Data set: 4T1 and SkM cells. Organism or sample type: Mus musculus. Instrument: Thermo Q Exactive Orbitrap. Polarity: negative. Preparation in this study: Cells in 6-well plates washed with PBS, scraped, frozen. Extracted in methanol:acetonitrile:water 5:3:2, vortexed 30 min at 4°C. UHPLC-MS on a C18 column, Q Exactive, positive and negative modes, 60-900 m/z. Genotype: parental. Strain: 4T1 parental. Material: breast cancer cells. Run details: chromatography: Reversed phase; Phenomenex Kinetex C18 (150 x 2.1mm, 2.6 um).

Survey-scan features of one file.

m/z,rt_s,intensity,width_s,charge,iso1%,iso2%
132.019,132,1.4e4,4,-,-,-
149.046,132,1.4e4,2,-,-,-
107.024,132,1.4e4,2,-,-,-
168.031,132,1.3e4,6,-,-,-
182.046,132,1.3e4,8,-,-,-
184.062,132,1.3e4,5,-,-,-
65.013,132,1.2e4,2,-,-,-
144.056,132,1.2e4,2,-,-,-
173.046,132,1.2e4,2,-,-,-
198.078,132,1.2e4,2,-,-,-
118.003,132,1.2e4,6,-,-,-
130.027,132,1.1e4,7,-,-,-
146.035,132,1.1e4,6,-,-,-
174.041,132,1.1e4,4,-,-,-
144.019,132,1.0e4,5,-,-,-
186.041,132,1.0e4,4,-,-,-
119.024,132,9.1e3,3,-,-,-
123.030,132,8.9e3,6,-,-,-
146.046,132,8.8e3,2,-,-,-
172.026,132,8.3e3,3,-,-,-
175.062,132,8.2e3,7,-,-,-
142.015,132,8.2e3,5,-,-,-
169.051,132,7.8e3,7,-,-,-
188.057,132,7.7e3,7,-,-,-
196.062,132,7.6e3,2,-,-,-
132.030,132,7.6e3,6,-,-,-
197.057,132,7.5e3,6,-,-,-
134.071,132,7.4e3,2,-,-,-
142.040,132,7.2e3,2,-,-,-
198.042,132,7.0e3,10,-,-,-
138.030,132,7.0e3,8,-,-,-
158.035,132,6.7e3,6,-,-,-
150.030,132,6.7e3,6,-,-,-
199.073,132,6.4e3,5,-,-,-
136.014,132,6.3e3,6,-,-,-
144.043,132,6.2e3,4,-,-,-
195.042,132,6.2e3,7,-,-,-
144.030,132,6.2e3,4,-,-,-
200.094,132,6.1e3,10,-,-,-
156.056,132,5.9e3,9,-,-,-
200.057,132,5.9e3,8,-,-,-
223.073,132,5.8e3,5,-,-,-
211.073,132,5.8e3,12,-,-,-
140.024,132,5.7e3,8,-,-,-
128.012,132,5.6e3,7,-,-,-
209.058,132,5.6e3,4,-,-,-
121.039,132,5.5e3,6,-,-,-
166.015,132,5.5e3,6,-,-,-
187.062,132,5.1e3,8,-,-,-
123.019,132,5.1e3,6,-,-,-
183.042,132,5.1e3,9,-,-,-
160.051,132,4.5e3,6,-,-,-
160.026,132,3.6e3,8,-,-,-
187.073,132,3.2e3,6,-,-,-
396.348,132,2.8e3,3,-,-,-
269.213,133,2.8e4,3,-,-,-
381.241,133,3.9e3,15,-,-,-
197.154,133,5.4e3,5,-,-,-
115.075,133,2.6e3,6,-,-,-
101.059,133,2.3e3,3,-,-,-
403.289,134,4.5e4,23,1,30,-
171.030,134,6.5e3,9,-,-,-
129.032,134,5.9e3,4,-,-,-
184.026,134,4.7e3,8,-,-,-
131.011,134,4.3e3,6,-,-,-
133.998,134,4.0e3,6,-,-,-
181.051,134,3.4e3,7,-,-,-
204.089,134,2.4e3,8,-,-,-
427.183,134,5.3e3,18,-,-,-
805.578,134,3.4e3,4,-,-,-
345.283,134,1.9e3,7,-,-,-
185.154,135,6.2e4,4,1,7,-
132.056,135,5.0e4,6,-,-,-
133.051,135,4.9e4,7,-,-,-
120.055,135,4.0e4,7,-,-,-
171.067,135,2.6e4,6,-,-,-
147.067,135,2.5e4,5,-,-,-
118.040,135,2.5e4,5,-,-,-
186.078,135,2.2e4,9,-,-,-
124.050,135,2.0e4,9,-,-,-
172.062,135,1.9e4,8,-,-,-
123.055,135,1.4e4,5,-,-,-
213.089,135,1.2e4,5,-,-,-
118.931,135,1.2e4,2,-,-,-
515.450,135,1.1e4,2,-,-,-
173.082,135,1.1e4,2,-,-,-
150.066,135,1.1e4,9,-,-,-
161.082,135,1.0e4,2,-,-,-
297.244,135,9.2e3,3,-,-,-
146.071,135,8.5e3,9,-,-,-
225.089,135,8.3e3,9,-,-,-
397.254,135,7.0e3,15,-,-,-
105.044,135,6.8e3,14,-,-,-
183.067,135,6.7e3,10,-,-,-
174.078,135,6.3e3,14,-,-,-
167.036,135,5.8e3,6,-,-,-
189.077,135,5.8e3,9,-,-,-
162.078,135,5.2e3,3,-,-,-
210.078,135,5.0e3,10,-,-,-
125.899,135,4.9e3,4,-,-,-
252.100,135,3.7e3,8,-,-,-
227.105,135,3.7e3,10,-,-,-
678.552,135,3.6e3,4,-,-,-
380.247,135,3.6e3,9,-,-,-
239.105,135,3.5e3,4,-,-,-
148.062,135,3.3e3,6,-,-,-
240.100,135,3.2e3,9,-,-,-
859.691,135,2.9e3,3,-,-,-
226.801,135,2.8e3,6,-,-,-
137.046,135,2.7e3,5,-,-,-
465.271,135,2.5e3,4,-,-,-
830.592,135,2.3e3,2,-,-,-
165.040,135,9.5e4,2,-,-,-
341.174,135,8.7e4,19,1,16,35
381.260,135,1.3e4,15,1,29,-
177.077,135,6.8e3,5,-,-,-
96.055,135,5.8e3,9,-,-,-
160.062,135,5.7e3,12,-,-,-
509.261,135,5.1e3,23,-,-,-
368.193,135,5.0e3,17,-,-,-
164.046,135,4.5e3,3,-,-,-
285.244,135,4.3e3,4,-,-,-
611.404,135,4.0e3,10,-,-,-
325.257,135,3.4e3,18,-,-,-
411.251,135,3.4e3,3,-,-,-
230.986,135,3.3e3,11,-,-,-
285.110,135,3.1e3,5,-,-,-
144.991,135,2.9e3,4,-,-,-
178.880,135,2.5e3,5,-,-,-
115.002,135,2.3e3,5,-,-,-
426.187,136,1.1e4,20,-,-,-
401.141,136,6.1e3,6,-,-,-
283.228,136,5.5e3,3,-,-,-
419.301,136,4.3e3,3,-,-,-
498.262,136,3.5e3,5,-,-,-
527.201,136,3.4e3,9,-,-,-
378.276,136,3.1e3,18,-,-,-
156.066,136,2.0e3,7,-,-,-
92.024,136,8.8e4,4,-,-,-
90.008,136,6.0e4,4,-,-,-
108.019,136,3.9e4,4,-,-,-
116.024,136,3.3e4,4,-,-,-
91.029,136,3.2e4,5,-,-,-
104.024,136,3.0e4,3,-,-,-
117.019,136,2.5e4,4,-,-,-
93.008,136,2.4e4,4,-,-,-
118.931,136,1.7e4,3,-,-,-
136.050,136,1.5e4,9,-,-,-
65.013,136,1.3e4,6,-,-,-
110.035,136,1.3e4,5,-,-,-
82.028,136,1.3e4,4,-,-,-
89.013,136,1.2e4,5,-,-,-
148.051,136,1.2e4,9,-,-,-
102.008,136,1.1e4,5,-,-,-
82.040,136,8.9e3,7,-,-,-
68.013,136,8.6e3,4,-,-,-
94.003,136,8.6e3,4,-,-,-
138.066,136,7.7e3,5,-,-,-
80.000,136,7.7e3,5,-,-,-
65.997,136,7.7e3,5,-,-,-
80.024,136,5.9e3,5,-,-,-
348.265,136,5.4e3,28,-,-,-
205.073,136,5.3e3,15,-,-,-
146.054,136,4.9e3,10,-,-,-
108.055,136,4.9e3,11,-,-,-
94.040,136,4.7e3,9,-,-,-
363.249,136,3.0e3,3,-,-,-
107.035,137,6.1e4,5,-,-,-
109.039,137,2.8e4,5,-,-,-
95.024,137,1.1e4,9,-,-,-
69.008,137,1.1e4,7,-,-,-
162.066,137,4.4e3,15,-,-,-
135.066,137,4.4e3,10,-,-,-
99.019,137,2.9e4,3,-,-,-
124.014,137,2.1e4,3,-,-,-
135.030,137,9.1e3,9,-,-,-
97.003,137,8.6e3,5,-,-,-
100.998,137,6.7e3,7,-,-,-
98.011,137,5.2e3,5,-,-,-
211.170,137,2.6e3,3,-,-,-
205.159,138,8.0e4,2,-,-,-
181.051,138,2.7e3,2,-,-,-
425.185,138,4.7e4,20,-,-,-
250.145,138,4.5e4,2,-,-,-
344.174,138,7.7e3,9,-,-,-
525.311,138,3.5e3,15,-,-,-
546.266,138,3.3e3,16,-,-,-
391.270,138,2.3e3,5,-,-,-
108.995,139,3.3e4,2,-,-,-
669.298,139,3.3e3,4,-,-,-
103.002,139,1.9e3,3,-,-,-
117.019,139,1.4e4,2,-,-,-
406.307,139,6.2e3,8,-,-,-
295.228,139,3.9e3,9,-,-,-
191.057,139,2.3e3,7,-,-,-
521.219,140,6.8e3,33,-,-,-
482.304,140,2.9e3,8,-,-,-
459.327,140,2.9e3,4,-,-,-
510.263,140,1.8e3,6,-,-,-
337.143,140,7.2e4,2,-,-,-
